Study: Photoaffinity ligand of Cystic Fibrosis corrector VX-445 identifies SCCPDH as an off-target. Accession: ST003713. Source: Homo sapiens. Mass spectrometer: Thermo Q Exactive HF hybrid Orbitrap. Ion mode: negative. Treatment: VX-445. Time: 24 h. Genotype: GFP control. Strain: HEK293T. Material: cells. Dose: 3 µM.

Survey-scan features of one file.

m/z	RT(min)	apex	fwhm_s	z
373.010	7.33	3.9e4	16	-
256.985	7.33	3.6e4	8	-
304.984	7.33	3.2e4	6	-
240.021	7.33	3.2e4	6	-
368.999	7.33	2.5e4	13	-
275.065	7.33	2.4e4	7	-
207.946	7.33	2.3e4	6	-
337.029	7.33	2.3e4	13	-
237.109	7.33	1.1e5	4	-
260.094	7.33	8.0e4	8	1
412.087	7.33	3.2e4	6	-
178.006	7.33	2.3e4	10	-
186.933	7.33	2.2e4	13	-
92.996	7.33	1.1e5	14	-
410.087	7.33	4.8e4	6	-
349.013	7.33	3.7e4	13	-
130.992	7.33	3.7e4	16	-
220.988	7.33	3.4e4	14	-
273.017	7.33	3.1e4	14	-
84.009	7.33	2.7e4	12	-
162.982	7.33	2.7e4	11	-
363.029	7.33	2.3e4	9	-
96.969	7.34	1.6e5	2	-
100.933	7.34	1.2e5	2	-
72.009	7.34	7.6e4	6	-
267.010	7.34	4.6e4	14	-
146.987	7.34	3.5e4	16	-
355.020	7.34	3.3e4	15	-
286.026	7.34	2.9e4	6	-
299.016	7.34	2.9e4	13	-
149.045	7.34	2.8e4	9	-
401.005	7.34	2.8e4	13	-
232.935	7.34	2.7e4	13	-
383.015	7.34	2.5e4	13	-
276.991	7.34	2.4e4	14	-
483.008	7.34	2.4e4	7	-
72.993	7.34	2.4e4	11	-
465.018	7.34	2.2e4	17	-
173.092	7.34	2.3e5	5	1
304.079	7.34	9.6e4	4	-
317.007	7.34	3.3e4	16	-
319.002	7.34	2.6e4	16	-
216.027	7.35	4.4e4	9	-
468.119	7.35	3.6e4	9	-
127.000	7.35	3.4e4	12	-
142.050	7.35	2.7e4	6	-
116.071	7.35	2.3e4	6	-
903.967	7.36	6.9e4	7	2
286.996	7.36	2.2e4	10	-
153.000	7.36	2.5e4	14	-
203.103	7.37	4.9e4	7	-
358.136	7.37	2.2e5	5	1
239.077	7.37	6.4e4	5	-
302.073	7.38	1.1e5	6	1
903.465	7.38	7.2e4	7	-
217.013	7.38	3.1e4	14	-
161.064	7.38	2.4e4	6	-
390.870	7.40	4.1e4	15	-
200.973	7.40	4.9e4	11	-
275.054	7.40	2.2e5	6	1
138.984	7.40	1.1e5	8	-
217.976	7.41	2.7e4	12	-
186.038	7.41	1.6e5	13	-
128.996	7.41	2.6e4	16	-
135.029	7.42	2.1e5	8	1
243.098	7.42	1.9e5	4	1
187.941	7.42	1.5e5	11	-
260.958	7.42	9.6e4	4	-
232.932	7.42	6.4e4	14	-
229.937	7.42	3.1e4	14	-
115.003	7.42	2.9e4	13	-
254.026	7.42	2.6e4	4	-
191.019	7.43	5.4e4	13	-
112.040	7.43	3.6e4	5	-
190.017	7.43	3.5e4	5	-
106.041	7.44	6.8e4	1	-
235.003	7.45	4.6e4	14	-
219.955	7.45	2.8e4	6	-
285.000	7.45	3.4e4	16	-
252.994	7.45	3.4e4	13	-
334.998	7.45	2.6e4	16	-
410.032	7.46	7.6e4	9	1
402.985	7.46	2.5e4	6	-
347.075	7.46	3.1e4	4	-
188.981	7.46	3.1e4	17	-
128.035	7.46	2.4e4	14	-
138.984	7.47	1.6e5	9	-
321.049	7.47	9.8e4	6	-
110.024	7.47	6.5e4	7	-
364.026	7.47	4.8e4	7	-
374.094	7.47	3.4e4	5	-
414.985	7.47	2.9e4	6	-
432.013	7.47	2.4e4	8	-
240.051	7.47	1.3e5	6	-
106.040	7.47	5.7e4	1	-
357.104	7.47	2.3e4	5	-
419.988	7.48	4.9e4	6	1
663.115	7.50	5.2e4	7	1
685.097	7.50	2.5e4	7	-
372.974	7.50	2.5e4	9	-
440.021	7.51	3.0e4	12	-
462.003	7.51	2.9e4	13	-
641.133	7.51	2.7e4	6	-
194.012	7.53	4.2e4	5	-
290.088	7.55	5.1e4	6	-
228.064	7.57	2.3e4	5	-
211.001	7.58	4.7e4	5	-
229.083	7.61	3.5e4	5	-
146.965	7.69	4.6e4	10	-
377.086	7.71	3.2e4	5	-
341.109	7.71	2.4e4	5	-
387.115	7.72	8.6e4	5	1
404.105	7.73	3.2e4	4	-
164.038	7.73	3.6e4	5	-
213.049	7.74	4.8e4	3	-
127.050	7.75	4.4e4	6	-
116.928	7.76	1.7e5	14	-
236.015	7.76	3.0e4	3	-
314.097	7.76	2.7e4	3	-
231.023	7.77	4.1e4	4	-
168.027	7.77	6.6e4	10	-
488.162	7.78	4.3e4	3	-
214.033	7.78	4.0e4	10	-
138.984	7.78	2.2e5	2	-
511.079	7.78	2.3e4	6	-
452.171	7.79	4.0e4	4	-
349.019	7.79	3.3e4	6	-
188.981	7.80	3.0e4	11	-
129.019	7.80	2.3e4	7	-
337.063	7.80	2.0e5	6	-
153.000	7.80	4.9e4	7	-
346.010	7.80	4.8e4	6	-
359.045	7.80	4.7e4	7	-
435.040	7.80	3.9e4	6	-
220.987	7.80	3.6e4	8	-
133.013	7.81	1.5e5	2	-
94.995	7.81	5.8e4	9	-
147.042	7.81	4.2e4	5	-
287.987	7.81	2.4e4	9	-
168.990	7.82	1.9e5	8	-
286.974	7.82	1.2e5	7	-
183.970	7.82	9.4e4	6	-
293.099	7.82	8.7e4	5	-
338.026	7.82	4.5e4	8	-
331.046	7.82	3.9e4	5	-
235.003	7.82	3.5e4	9	-
202.997	7.82	6.1e4	8	-
420.199	7.82	4.8e4	4	1
506.098	7.82	3.5e4	6	-
245.971	7.83	1.3e5	6	1
170.990	7.83	8.2e4	9	-
266.005	7.83	8.1e4	8	-
347.018	7.83	6.3e4	6	-
369.000	7.83	5.1e4	8	-
252.994	7.83	3.1e4	8	-
317.007	7.83	2.7e4	11	-
316.044	7.83	4.5e4	6	-
484.116	7.83	3.4e4	6	-
185.006	7.83	4.0e4	8	-
285.000	7.83	2.9e4	10	-
371.001	7.83	2.7e4	6	-
338.066	7.83	2.5e4	6	-
112.985	7.84	2.1e5	1	-
244.023	7.84	4.8e4	6	-
96.970	7.84	2.0e5	2	-
191.019	7.84	1.0e5	7	-
267.010	7.84	3.0e4	11	-
100.933	7.85	9.2e4	37	-
187.941	7.85	5.9e4	16	-
133.013	7.85	1.7e5	2	1
118.050	7.85	6.6e4	11	-
74.025	7.85	6.0e4	6	-
116.928	7.86	1.7e5	5	-
112.985	7.86	2.2e5	2	-
78.959	7.86	9.4e4	2	-
414.078	7.86	5.8e4	4	-
273.070	7.86	4.7e4	5	-
390.870	7.86	3.2e4	16	1
415.041	7.86	2.8e4	4	-
491.094	7.87	2.6e4	3	-
295.052	7.87	2.3e4	3	-
436.060	7.87	2.8e4	4	-
344.968	7.88	2.6e4	4	-
116.928	7.89	1.8e5	19	-
232.932	7.89	2.6e4	14	-
172.022	7.89	2.3e4	7	-
131.045	7.92	9.3e4	2	-
403.149	7.93	3.1e4	5	-
243.027	7.93	2.4e4	6	-
963.988	7.93	2.4e4	6	2
131.045	7.95	1.2e5	4	-
135.029	7.95	1.0e5	18	-
370.088	7.95	6.2e4	6	1
217.083	7.95	3.7e4	4	-
116.025	7.96	2.3e4	59	-
559.204	7.96	3.3e4	4	1
438.076	7.98	2.4e4	6	-
354.072	7.98	3.1e4	6	-
213.017	7.99	2.3e4	7	-
106.041	7.99	5.8e4	1	-
